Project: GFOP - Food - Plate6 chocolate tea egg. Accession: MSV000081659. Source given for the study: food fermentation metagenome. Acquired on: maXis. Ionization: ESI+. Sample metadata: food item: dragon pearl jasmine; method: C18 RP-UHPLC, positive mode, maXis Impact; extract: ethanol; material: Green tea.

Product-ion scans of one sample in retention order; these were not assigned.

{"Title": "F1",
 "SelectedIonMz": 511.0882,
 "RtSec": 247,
 "mass": [139.0395,153.0188,154.0222,163.0422,169.0507,191.0340,192.0380,203.0348,205.0510,323.0640,341.0604,359.0755,511.0867],
 "ab": [0.105,0.670,0.052,0.070,0.042,1.000,0.158,0.235,0.043,0.041,0.101,0.155,0.141]}

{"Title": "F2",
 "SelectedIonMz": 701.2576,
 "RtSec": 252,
 "mass": [139.0391,140.0443,151.0396,153.0201,158.0827,163.0395,175.1090,207.1023,208.1047,219.1019,301.0705,302.0743,319.0814,320.0810,471.0922,527.1562],
 "ab": [0.387,0.048,0.224,0.088,0.104,0.146,0.224,1.000,0.088,0.151,0.210,0.054,0.284,0.056,0.090,0.062]}

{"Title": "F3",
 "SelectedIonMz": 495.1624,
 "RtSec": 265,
 "mass": [123.0457,135.0465,147.0441,153.0188,154.0227,181.1228,191.0334,192.0361,203.0347,307.0516,325.0705,326.0763,343.0811,344.0887,495.1631],
 "ab": [0.093,0.100,0.072,0.523,0.046,0.059,1.000,0.102,0.115,0.041,0.223,0.059,0.206,0.060,0.283]}

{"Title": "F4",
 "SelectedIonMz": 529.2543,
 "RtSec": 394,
 "mass": [121.1002,176.9931,195.0030,269.0391,335.2581,336.2599,337.2669,375.2541,437.2062,455.2159,471.1743,511.2409,512.2492,529.2511],
 "ab": [0.053,0.372,1.000,0.168,0.436,0.103,0.049,0.075,0.232,0.101,0.044,0.053,0.050,0.967]}

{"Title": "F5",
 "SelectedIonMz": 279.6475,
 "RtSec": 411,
 "mass": [67.0571,86.0941,95.0484,104.1085,112.9924,118.9218,125.0005,131.0033,133.0654,136.9310,139.0308,149.0117,154.9420,162.9463,167.0191,172.9551,180.9591,184.0729,190.9630,198.9686,210.9665,216.9806],
 "ab": [0.185,0.151,0.150,0.476,0.293,0.240,0.319,0.559,0.330,0.161,0.204,0.206,0.366,0.234,0.153,0.299,0.301,1.000,0.330,0.308,0.188,0.495]}

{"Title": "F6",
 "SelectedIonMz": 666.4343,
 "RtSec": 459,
 "mass": [184.0744,558.0004,622.0284,623.0311,623.2865],
 "ab": [0.366,0.043,1.000,0.128,0.056]}

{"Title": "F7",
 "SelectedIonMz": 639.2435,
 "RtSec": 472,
 "mass": [184.0746,465.1936,466.1942,479.2097,480.2187,506.1966,507.1985,517.2293,518.2259,535.2274,536.2419,537.2148,552.2377,553.2403,561.2143,579.2281,580.2278,593.2484,595.2614,621.2356,622.2382,639.2429],
 "ab": [0.084,0.095,0.065,0.074,0.065,0.069,0.063,0.189,0.122,0.149,0.124,0.067,0.563,0.149,0.109,0.338,0.248,0.058,0.117,0.328,0.119,1.000]}

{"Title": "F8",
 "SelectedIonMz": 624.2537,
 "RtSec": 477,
 "mass": [540.0062,605.2402,622.0289],
 "ab": [0.104,0.051,1.000]}

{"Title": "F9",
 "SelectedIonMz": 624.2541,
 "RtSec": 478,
 "mass": [477.9898,540.0055,545.2192,605.2413,622.0288],
 "ab": [0.041,0.104,0.043,0.053,1.000]}

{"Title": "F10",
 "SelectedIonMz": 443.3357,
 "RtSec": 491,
 "mass": [123.0408,441.3541,443.3352],
 "ab": [0.028,0.124,1.000]}

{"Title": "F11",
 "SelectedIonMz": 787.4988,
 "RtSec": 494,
 "mass": [131.0826,135.1219,145.1025,171.0994,184.0742,185.0752,217.1580,273.1855,335.2595,336.2627,347.2225,348.2269,607.4349,608.4452,625.4534],
 "ab": [0.048,0.044,0.051,0.044,1.000,0.069,0.125,0.408,0.270,0.080,0.234,0.067,0.191,0.073,0.112]}

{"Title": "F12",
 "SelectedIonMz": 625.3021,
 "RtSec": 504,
 "mass": [477.9871,540.0061,558.0156,622.0289,623.0313],
 "ab": [0.041,0.125,0.047,1.000,0.259]}

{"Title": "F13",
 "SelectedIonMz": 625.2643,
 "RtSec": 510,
 "mass": [477.9886,540.0058,558.0159,622.0292,623.0321,625.2662],
 "ab": [0.051,0.121,0.048,1.000,0.248,0.060]}

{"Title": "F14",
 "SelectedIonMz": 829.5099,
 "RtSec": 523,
 "mass": [184.0766,333.2001,519.2900,551.2771,552.2773,829.5064],
 "ab": [0.087,0.031,0.084,0.036,0.035,1.000]}

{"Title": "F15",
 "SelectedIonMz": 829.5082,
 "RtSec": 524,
 "mass": [184.0736,519.2964,551.2897,829.5087],
 "ab": [0.121,0.095,0.051,1.000]}

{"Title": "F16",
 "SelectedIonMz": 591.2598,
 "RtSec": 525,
 "mass": [487.2629,488.2467,531.2404,532.2493,533.2527,534.2657,589.2402,591.2610],
 "ab": [0.024,0.021,0.088,0.051,0.074,0.025,0.021,1.000]}

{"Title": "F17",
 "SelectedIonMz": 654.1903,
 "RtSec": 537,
 "mass": [494.1536,539.2435,540.2457,594.1691,595.1718,596.1669,597.1671,615.2584],
 "ab": [0.076,0.245,0.102,1.000,0.330,0.415,0.114,0.043]}

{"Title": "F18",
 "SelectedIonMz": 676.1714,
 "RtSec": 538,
 "mass": [539.2465,540.2368,561.2264,562.2272,600.1567,601.1606,602.1560,603.1068,603.1595,605.2120,606.2235,616.1515,618.1617,637.2366,638.2446,639.2458,644.1407,646.1468,673.1807,676.1675],
 "ab": [0.091,0.050,0.355,0.214,1.000,0.428,0.661,0.049,0.225,0.051,0.041,0.054,0.046,0.229,0.114,0.055,0.117,0.134,0.042,0.126]}

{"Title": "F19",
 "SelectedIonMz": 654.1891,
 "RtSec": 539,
 "mass": [494.1537,495.1546,496.1487,521.1378,539.2437,594.1696,595.1724,596.1682,597.1641,654.1884],
 "ab": [0.124,0.041,0.056,0.054,0.061,1.000,0.436,0.443,0.146,0.041]}

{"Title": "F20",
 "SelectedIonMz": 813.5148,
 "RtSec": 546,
 "mass": [107.0865,146.9816,184.0735,185.0751,259.2094,260.2078,261.2199,317.2126,335.2547,519.2940,520.2999,535.2925,536.2913,537.2945,613.4668,813.5132],
 "ab": [0.007,0.006,0.079,0.009,0.008,0.006,0.007,0.006,0.014,0.096,0.019,0.056,0.013,0.010,0.006,1.000]}

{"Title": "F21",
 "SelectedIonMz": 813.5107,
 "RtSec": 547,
 "mass": [146.9815,184.0734,259.2043,260.2097,317.2061,333.2438,335.2594,519.2943,520.2948,535.2876,536.2917,597.4296,627.5448,813.5115],
 "ab": [0.013,0.104,0.011,0.008,0.009,0.009,0.014,0.088,0.017,0.036,0.015,0.008,0.007,1.000]}

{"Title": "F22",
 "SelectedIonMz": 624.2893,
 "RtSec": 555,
 "mass": [477.9901,540.0060,558.0171,622.0290],
 "ab": [0.045,0.108,0.040,1.000]}

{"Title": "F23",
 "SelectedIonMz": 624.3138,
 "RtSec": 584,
 "mass": [540.0054,561.2866,621.3077,622.0292,622.3121],
 "ab": [0.092,0.048,0.203,1.000,0.082]}

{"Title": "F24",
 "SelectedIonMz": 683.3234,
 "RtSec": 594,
 "mass": [459.2114,519.2323,533.2590,545.4518,546.4670,592.2667,593.2654,594.2869,623.3094,624.3123,683.3230],
 "ab": [0.028,0.020,0.033,0.033,0.018,0.173,0.060,0.023,0.085,0.027,1.000]}

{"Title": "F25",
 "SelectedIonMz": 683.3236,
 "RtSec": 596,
 "mass": [461.2244,533.2556,545.4721,592.2697,593.2719,623.2987,683.3224],
 "ab": [0.036,0.038,0.036,0.216,0.103,0.038,1.000]}

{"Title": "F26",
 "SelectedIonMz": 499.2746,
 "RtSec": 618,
 "mass": [135.1169,496.5652],
 "ab": [0.503,1.000]}

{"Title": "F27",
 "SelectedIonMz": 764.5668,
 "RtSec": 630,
 "mass": [184.0739,261.2079,335.2622,764.5656],
 "ab": [0.080,0.014,0.012,1.000]}

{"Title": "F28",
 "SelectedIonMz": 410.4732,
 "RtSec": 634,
 "mass": [242.2855,410.4727],
 "ab": [0.036,1.000]}

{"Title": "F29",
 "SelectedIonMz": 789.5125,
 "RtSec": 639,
 "mass": [184.0731,185.0726,190.9036,284.8163,337.2688,511.2893,533.2751,534.2811,603.5361,613.4778,614.4913,786.5409,787.5330,789.5128],
 "ab": [0.502,0.024,0.034,0.027,0.028,0.105,0.109,0.042,0.022,0.071,0.021,0.022,0.068,1.000]}

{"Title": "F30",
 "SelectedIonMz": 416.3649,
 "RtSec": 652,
 "mass": [150.0668,151.0766,152.0784,177.0917,191.1089,416.3643],
 "ab": [0.199,1.000,0.196,0.161,0.292,0.207]}
